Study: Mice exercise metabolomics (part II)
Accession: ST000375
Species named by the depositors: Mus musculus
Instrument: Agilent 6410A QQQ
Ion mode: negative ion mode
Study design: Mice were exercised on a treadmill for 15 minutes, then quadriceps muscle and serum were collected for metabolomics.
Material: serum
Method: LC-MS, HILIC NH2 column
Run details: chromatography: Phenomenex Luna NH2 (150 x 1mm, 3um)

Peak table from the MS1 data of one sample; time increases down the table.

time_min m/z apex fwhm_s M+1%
19.99 295.000 9.4e2 12 -
19.99 501.269 6.7e2 26 -
20.01 274.882 9.4e2 10 -
20.01 235.184 6.7e2 19 -
20.03 195.815 1.7e3 13 -
20.03 162.841 1.3e3 8 -
20.03 255.824 1.2e3 8 -
20.03 171.143 7.2e2 10 -
20.03 325.024 6.6e2 20 -
20.04 272.885 1.9e3 42 -
20.04 257.927 1.6e3 39 -
20.06 330.922 2.2e3 77 -
20.06 850.129 2.1e3 11 -
20.06 196.908 1.3e3 31 -
20.06 199.808 1.1e3 9 -
20.08 337.902 1.6e3 42 -
20.08 503.278 1.4e3 86 -
20.08 290.910 9.5e2 39 -
20.08 285.105 7.9e2 14 -
20.09 219.848 1.1e3 10 -
20.09 176.050 1.0e3 4 -
20.09 261.061 9.2e2 15 -
20.09 424.564 7.9e2 10 -
20.09 299.825 7.5e2 7 -
20.09 439.875 7.5e2 14 -
20.11 209.938 2.0e3 15 -
20.11 214.919 1.4e3 6 -
20.11 160.847 1.4e3 5 -
20.11 249.040 1.3e3 20 -
20.11 289.913 1.0e3 5 -
20.11 260.921 9.6e2 12 -
20.11 276.934 9.5e2 27 -
20.11 155.953 8.5e2 9 -
20.11 235.187 7.1e2 7 -
20.11 851.132 6.9e2 11 49
20.11 449.292 6.5e2 21 -
20.13 162.843 1.3e3 8 -
20.13 433.298 1.1e3 95 -
20.13 635.357 9.0e2 51 -
20.14 157.126 1.8e3 50 -
20.16 397.866 1.0e3 19 -
20.16 208.073 7.4e2 8 -
20.18 322.935 1.2e3 7 -
20.18 261.058 1.0e3 30 -
20.18 534.812 8.4e2 26 -
20.18 370.873 7.4e2 28 -
20.18 129.095 6.8e2 75 -
20.18 156.950 6.7e2 14 -
20.19 184.989 1.8e3 17 -
20.19 157.127 1.4e3 28 -
20.19 444.246 7.5e2 14 -
20.21 283.267 1.7e3 59 -
20.21 272.889 1.6e3 27 -
20.21 398.863 7.4e2 9 -
20.23 652.048 1.2e3 9 -
20.23 193.059 8.6e2 46 -
20.24 511.521 1.9e3 7 72
20.24 728.153 1.8e3 8 40
20.24 382.554 1.6e3 10 -
20.24 407.552 1.3e3 8 -
20.24 158.930 1.3e3 8 -
20.24 399.101 1.1e3 9 -
20.24 176.048 9.7e2 7 -
20.24 254.700 8.1e2 7 -
20.24 479.973 7.4e2 9 -
20.24 171.143 7.1e2 6 -
20.24 481.539 7.0e2 9 -
20.26 910.043 2.0e3 6 -
20.26 885.042 1.9e3 7 33
20.26 673.065 1.5e3 8 -
20.26 344.036 1.4e3 8 -
20.26 424.008 1.2e3 9 -
20.26 545.993 1.1e3 10 -
20.26 332.020 1.1e3 9 -
20.26 461.057 1.0e3 9 -
20.26 890.070 1.0e3 9 46
20.26 521.007 1.0e3 8 -
20.26 502.514 8.2e2 7 -
20.26 816.105 7.9e2 8 -
20.26 210.999 7.3e2 5 -
20.26 912.065 7.0e2 7 -
20.28 499.978 1.8e3 10 22
20.28 490.541 1.6e3 7 -
20.28 408.020 1.2e3 6 -
20.28 541.987 8.4e2 9 -
20.28 453.539 7.6e2 10 -
20.28 848.077 7.2e2 7 -
20.29 520.525 1.0e3 6 -
20.29 806.990 8.9e2 218 -
20.29 345.018 7.8e2 14 -
20.29 798.054 6.5e2 7 -
20.31 340.943 8.1e2 13 -
20.33 387.537 1.4e3 9 48
20.33 197.044 1.3e3 20 -
20.33 249.040 1.3e3 9 -
20.33 534.809 8.8e2 38 -
20.33 558.067 8.0e2 15 -
20.34 474.845 2.1e3 39 42
20.34 414.880 9.0e2 28 -
20.34 155.948 7.3e2 10 -
20.34 456.832 7.2e2 11 -
20.34 174.065 7.1e2 7 -
20.36 758.062 1.6e3 9 33
20.38 272.887 1.7e3 23 -
20.38 477.267 8.7e2 46 -
20.38 329.927 6.5e2 18 -
20.39 171.143 7.8e2 17 -
20.39 275.023 7.5e2 21 -
20.41 136.942 2.2e3 17 -
20.41 248.977 1.4e3 16 -
20.41 311.914 1.3e3 16 -
20.41 199.807 1.1e3 35 -
20.41 334.153 6.5e2 23 -
20.43 635.354 7.7e2 9 -
20.44 366.897 1.0e3 9 -
20.48 196.907 1.7e3 33 -
20.48 211.937 7.4e2 15 -
20.49 259.924 1.4e3 11 -
20.49 636.016 1.4e3 10 -
20.49 338.902 1.1e3 23 -
20.49 398.866 8.4e2 50 -
20.49 997.014 8.3e2 68 -
20.51 214.919 1.6e3 17 -
20.51 255.827 1.1e3 20 -
20.51 290.908 9.9e2 37 -
20.51 155.951 8.6e2 17 -
20.51 505.277 6.8e2 81 -
20.53 380.907 6.9e2 31 -
20.53 209.066 6.8e2 10 -
20.54 221.846 7.3e2 14 -
20.56 332.921 1.2e3 24 -
20.56 461.274 9.4e2 44 -
20.56 414.875 7.7e2 21 -
20.56 116.967 7.0e2 24 -
20.58 260.926 8.2e2 11 -
20.59 313.911 1.2e3 27 -
20.59 235.185 9.1e2 10 -
20.59 470.262 6.5e2 7 -
20.61 257.822 1.4e3 45 -
20.61 143.113 8.3e2 18 -
20.61 449.291 7.4e2 26 -
20.61 208.076 7.1e2 16 -
20.63 382.551 1.1e3 7 -
20.64 299.824 9.4e2 19 -
20.64 285.099 8.6e2 9 -
20.64 212.932 7.6e2 25 -
20.64 116.964 7.5e2 18 -
20.66 338.991 1.6e3 10 -
20.66 219.849 8.5e2 46 -
20.68 293.892 9.1e2 34 -
20.69 414.542 1.6e3 8 -
20.69 461.271 8.4e2 71 -
20.69 221.843 6.8e2 11 -
20.71 272.884 1.7e3 6 -
20.71 196.905 1.2e3 9 -
20.71 338.895 1.1e3 7 -
20.71 289.909 9.8e2 9 -
20.71 501.269 7.9e2 31 -
20.71 164.836 6.5e2 11 -
20.73 195.814 1.7e3 25 -
20.73 352.860 8.9e2 75 -
20.74 489.279 1.1e3 137 -
20.74 274.882 8.7e2 11 -
20.76 261.061 9.8e2 21 -
20.78 638.032 1.4e3 63 -
20.78 414.878 8.4e2 8 -
20.79 160.845 1.7e3 54 -
20.79 395.869 8.7e2 43 -
20.79 256.238 7.3e2 16 -
20.79 334.146 7.1e2 8 -
20.79 275.018 6.5e2 36 -
20.81 426.025 2.2e3 13 -
20.83 174.958 1.9e3 30 -
20.83 162.841 1.5e3 35 -
20.83 332.916 1.2e3 19 -
20.83 255.826 1.1e3 10 -
20.83 365.892 7.9e2 25 -
20.84 366.890 1.5e3 45 22
20.84 318.889 8.1e2 11 -
20.86 248.977 1.3e3 7 -
20.86 311.915 1.3e3 10 -
20.86 293.895 7.7e2 6 -
20.86 325.022 7.5e2 44 -
20.86 439.877 6.6e2 13 -
20.89 261.059 9.8e2 27 -
20.89 488.282 8.0e2 16 -
20.91 257.928 2.0e3 99 -
20.91 370.871 1.1e3 130 -
20.93 294.994 6.7e2 13 -
20.93 335.798 6.5e2 20 -
20.93 356.994 6.5e2 25 -
20.94 372.973 1.2e3 58 -
20.94 177.041 7.8e2 19 -
20.94 164.839 7.6e2 4 -
20.96 285.104 8.8e2 19 -
20.98 171.140 7.8e2 38 -
20.99 414.878 8.9e2 16 -
21.01 297.825 1.5e3 58 -
21.01 197.041 6.9e2 18 -
21.01 475.840 6.6e2 7 -
